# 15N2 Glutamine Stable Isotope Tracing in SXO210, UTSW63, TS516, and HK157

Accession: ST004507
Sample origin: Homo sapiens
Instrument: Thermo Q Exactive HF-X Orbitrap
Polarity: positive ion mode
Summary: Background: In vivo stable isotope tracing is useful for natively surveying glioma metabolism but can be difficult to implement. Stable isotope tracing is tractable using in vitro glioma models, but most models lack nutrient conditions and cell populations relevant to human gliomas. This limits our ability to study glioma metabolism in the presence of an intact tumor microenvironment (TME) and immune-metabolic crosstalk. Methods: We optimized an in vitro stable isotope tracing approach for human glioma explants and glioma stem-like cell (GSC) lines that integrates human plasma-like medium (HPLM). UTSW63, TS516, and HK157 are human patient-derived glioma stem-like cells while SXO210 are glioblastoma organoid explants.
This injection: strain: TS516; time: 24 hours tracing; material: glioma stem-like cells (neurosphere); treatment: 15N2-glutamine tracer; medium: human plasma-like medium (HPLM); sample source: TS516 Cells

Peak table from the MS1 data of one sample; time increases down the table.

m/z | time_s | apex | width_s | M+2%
84.039 | 497 | 2.2e5 | 6 | -
154.016 | 497 | 2.2e5 | 6 | -
251.053 | 497 | 1.6e5 | 13 | -
84.040 | 497 | 1.3e5 | 6 | -
405.197 | 497 | 1.3e5 | 7 | -
85.041 | 497 | 1.3e5 | 7 | -
104.102 | 497 | 1.1e5 | 15 | -
361.058 | 498 | 4.1e5 | 7 | -
148.067 | 498 | 3.9e5 | 5 | -
84.046 | 498 | 3.5e5 | 7 | -
148.053 | 498 | 3.3e5 | 9 | -
370.003 | 498 | 3.3e5 | 6 | -
375.089 | 498 | 3.0e5 | 7 | -
104.087 | 498 | 3.0e5 | 25 | -
377.031 | 498 | 2.8e5 | 7 | -
520.152 | 498 | 2.8e5 | 8 | -
104.088 | 498 | 2.4e5 | 26 | -
99.055 | 498 | 1.1e5 | 285 | -
269.017 | 499 | 4.1e5 | 14 | -
214.005 | 499 | 3.4e5 | 7 | -
226.037 | 499 | 2.3e5 | 7 | -
223.971 | 499 | 2.2e5 | 11 | -
374.094 | 499 | 2.2e5 | 9 | -
210.079 | 499 | 2.2e5 | 19 | -
399.014 | 499 | 1.8e5 | 7 | -
482.196 | 499 | 1.5e5 | 11 | -
382.043 | 499 | 7.4e4 | 6 | -
229.979 | 500 | 2.2e5 | 8 | -
358.120 | 500 | 2.0e5 | 8 | -
162.079 | 500 | 1.9e5 | 7 | -
162.037 | 500 | 1.7e5 | 5 | -
162.071 | 500 | 1.5e5 | 6 | -
269.127 | 500 | 1.1e5 | 7 | -
206.039 | 501 | 3.8e5 | 6 | -
222.013 | 501 | 1.6e5 | 6 | -
104.112 | 501 | 8.5e4 | 3 | -
361.073 | 502 | 9.3e4 | 5 | -
166.047 | 502 | 6.8e4 | 5 | -
450.157 | 502 | 6.6e4 | 6 | -
133.080 | 502 | 5.5e4 | 10 | -
271.015 | 502 | 3.7e4 | 9 | -
204.086 | 503 | 1.4e5 | 8 | -
185.032 | 503 | 8.6e4 | 10 | -
202.029 | 503 | 7.7e4 | 6 | -
527.069 | 503 | 7.4e4 | 6 | -
134.034 | 503 | 5.7e4 | 6 | -
169.058 | 503 | 4.8e4 | 9 | -
204.134 | 503 | 4.8e4 | 7 | -
116.034 | 505 | 4.4e5 | 6 | -
333.026 | 505 | 2.9e5 | 6 | -
370.983 | 505 | 2.9e5 | 6 | -
134.073 | 505 | 2.6e5 | 7 | -
349.000 | 505 | 2.5e5 | 6 | -
511.094 | 505 | 2.1e5 | 8 | -
355.009 | 505 | 2.1e5 | 6 | -
134.048 | 505 | 2.0e5 | 8 | -
209.956 | 505 | 1.9e5 | 8 | -
134.049 | 505 | 1.4e5 | 3 | -
242.042 | 505 | 1.4e5 | 7 | -
226.067 | 505 | 1.3e5 | 7 | -
364.975 | 505 | 1.3e5 | 6 | -
276.047 | 505 | 1.2e5 | 6 | -
231.938 | 505 | 1.1e5 | 9 | -
134.017 | 505 | 9.3e4 | 7 | -
252.047 | 505 | 9.2e4 | 9 | -
392.964 | 505 | 7.7e4 | 5 | -
476.159 | 505 | 7.3e4 | 5 | -
119.089 | 505 | 7.3e4 | 21 | -
195.980 | 505 | 6.2e4 | 8 | -
355.986 | 505 | 6.1e4 | 5 | -
218.149 | 505 | 4.8e4 | 7 | -
421.172 | 505 | 4.4e4 | 6 | -
408.938 | 505 | 3.8e4 | 7 | -
225.042 | 505 | 3.3e4 | 21 | -
231.097 | 506 | 2.9e5 | 8 | -
199.990 | 506 | 2.8e5 | 8 | -
134.016 | 506 | 2.3e5 | 6 | -
215.964 | 506 | 2.3e5 | 8 | -
260.073 | 506 | 1.4e5 | 8 | -
486.062 | 506 | 1.3e5 | 6 | -
330.045 | 506 | 1.1e5 | 6 | -
386.956 | 506 | 9.9e4 | 7 | -
134.051 | 506 | 8.5e4 | 6 | -
431.071 | 506 | 8.4e4 | 6 | -
148.114 | 506 | 7.1e4 | 10 | -
212.021 | 506 | 6.5e4 | 6 | -
376.991 | 506 | 5.7e4 | 5 | -
546.000 | 506 | 5.6e4 | 5 | -
97.076 | 506 | 4.3e4 | 22 | -
372.099 | 506 | 3.2e4 | 27 | -
112.050 | 507 | 3.5e5 | 12 | -
464.081 | 507 | 2.3e5 | 7 | -
285.118 | 507 | 1.3e5 | 9 | -
508.044 | 507 | 1.0e5 | 7 | -
104.113 | 507 | 6.4e4 | 7 | -
524.017 | 507 | 6.3e4 | 7 | -
112.112 | 507 | 4.6e4 | 14 | -
314.073 | 508 | 1.9e5 | 7 | -
298.099 | 508 | 1.6e5 | 7 | -
135.049 | 508 | 6.9e4 | 8 | -
530.026 | 508 | 5.7e4 | 7 | -
289.161 | 508 | 4.6e4 | 10 | -
145.097 | 508 | 4.5e4 | 10 | -
82.945 | 508 | 4.1e4 | 8 | -
104.115 | 508 | 3.9e4 | 12 | -
349.116 | 508 | 3.7e4 | 20 | -
146.081 | 508 | 3.3e4 | 23 | -
372.070 | 509 | 2.2e5 | 9 | -
661.079 | 509 | 1.1e5 | 7 | -
683.061 | 509 | 6.9e4 | 6 | -
335.036 | 509 | 6.2e4 | 7 | -
396.989 | 509 | 5.6e4 | 7 | -
349.054 | 509 | 5.3e4 | 9 | -
273.922 | 509 | 5.0e4 | 6 | -
305.017 | 509 | 5.0e4 | 8 | -
159.087 | 509 | 4.9e4 | 9 | -
166.086 | 509 | 3.9e4 | 7 | -
320.073 | 509 | 3.8e4 | 10 | -
660.107 | 509 | 3.4e4 | 7 | -
98.918 | 509 | 3.3e4 | 6 | -
638.126 | 509 | 3.2e4 | 8 | -
368.999 | 510 | 3.5e5 | 8 | -
375.007 | 510 | 2.0e5 | 9 | -
390.981 | 510 | 1.8e5 | 7 | -
160.901 | 510 | 1.5e5 | 9 | -
246.155 | 510 | 9.4e4 | 12 | -
217.081 | 510 | 8.9e4 | 10 | -
304.099 | 510 | 7.0e4 | 8 | -
328.080 | 510 | 5.4e4 | 8 | -
320.872 | 510 | 4.1e4 | 9 | -
405.983 | 510 | 3.5e4 | 9 | -
176.875 | 510 | 3.3e4 | 6 | -
144.927 | 512 | 4.1e5 | 7 | -
128.953 | 512 | 2.4e5 | 8 | -
78.955 | 512 | 1.7e5 | 13 | -
315.066 | 512 | 1.2e5 | 10 | -
96.921 | 512 | 1.1e5 | 8 | -
80.948 | 512 | 9.3e4 | 10 | -
94.929 | 512 | 9.3e4 | 27 | -
346.019 | 512 | 8.8e4 | 12 | -
310.112 | 512 | 7.8e4 | 6 | -
112.895 | 512 | 6.8e4 | 12 | -
304.898 | 512 | 6.3e4 | 7 | -
282.117 | 512 | 6.2e4 | 9 | -
287.054 | 512 | 6.2e4 | 8 | -
338.883 | 512 | 6.1e4 | 8 | -
349.006 | 512 | 5.2e4 | 9 | -
322.909 | 512 | 4.9e4 | 6 | -
292.101 | 512 | 4.9e4 | 8 | -
412.963 | 512 | 4.1e4 | 8 | -
390.080 | 512 | 3.5e4 | 7 | -
328.124 | 512 | 3.3e4 | 5 | -
278.902 | 512 | 3.1e4 | 5 | -
258.995 | 512 | 3.0e4 | 5 | -
160.096 | 512 | 2.9e4 | 6 | -
73.076 | 512 | 2.8e4 | 13 | -
104.109 | 513 | 1.2e5 | 23 | -
262.150 | 513 | 1.0e5 | 13 | -
81.033 | 513 | 6.5e4 | 8 | -
337.048 | 513 | 6.0e4 | 9 | -
255.037 | 513 | 4.0e4 | 7 | -
244.932 | 513 | 3.7e4 | 7 | -
375.936 | 513 | 3.0e4 | 6 | -
406.955 | 513 | 2.9e4 | 6 | -
273.118 | 513 | 2.6e4 | 6 | -
516.025 | 514 | 4.6e4 | 8 | -
239.063 | 514 | 3.5e4 | 10 | -
531.999 | 514 | 3.1e4 | 9 | -
255.058 | 514 | 3.0e4 | 7 | -
472.062 | 515 | 1.8e5 | 12 | -
494.043 | 515 | 1.4e5 | 8 | -
130.159 | 515 | 8.2e4 | 21 | -
239.919 | 515 | 8.0e4 | 10 | -
234.034 | 515 | 5.4e4 | 8 | -
228.231 | 515 | 5.2e4 | 9 | -
207.158 | 515 | 3.6e4 | 10 | -
510.018 | 515 | 3.4e4 | 10 | -
136.061 | 516 | 3.0e5 | 17 | -
223.945 | 516 | 1.9e5 | 12 | -
260.052 | 516 | 1.4e5 | 7 | -
219.097 | 516 | 1.2e5 | 8 | -
263.967 | 516 | 8.2e4 | 12 | -
172.060 | 516 | 6.9e4 | 7 | -
490.948 | 516 | 5.6e4 | 8 | -
379.941 | 516 | 4.9e4 | 10 | -
369.055 | 516 | 3.8e4 | 7 | -
213.123 | 516 | 3.3e4 | 13 | -
139.050 | 516 | 2.6e4 | 12 | -
305.026 | 517 | 4.0e5 | 7 | -
327.008 | 517 | 2.7e5 | 7 | -
120.966 | 517 | 2.0e5 | 8 | -
343.011 | 517 | 1.6e5 | 10 | -
271.103 | 517 | 1.4e5 | 10 | -
342.982 | 517 | 1.0e5 | 8 | -
217.937 | 517 | 9.9e4 | 10 | -
205.034 | 517 | 8.5e4 | 13 | -
241.030 | 517 | 8.1e4 | 9 | -
466.018 | 517 | 8.0e4 | 7 | -
282.034 | 517 | 7.1e4 | 8 | -
424.062 | 517 | 5.0e4 | 6 | -
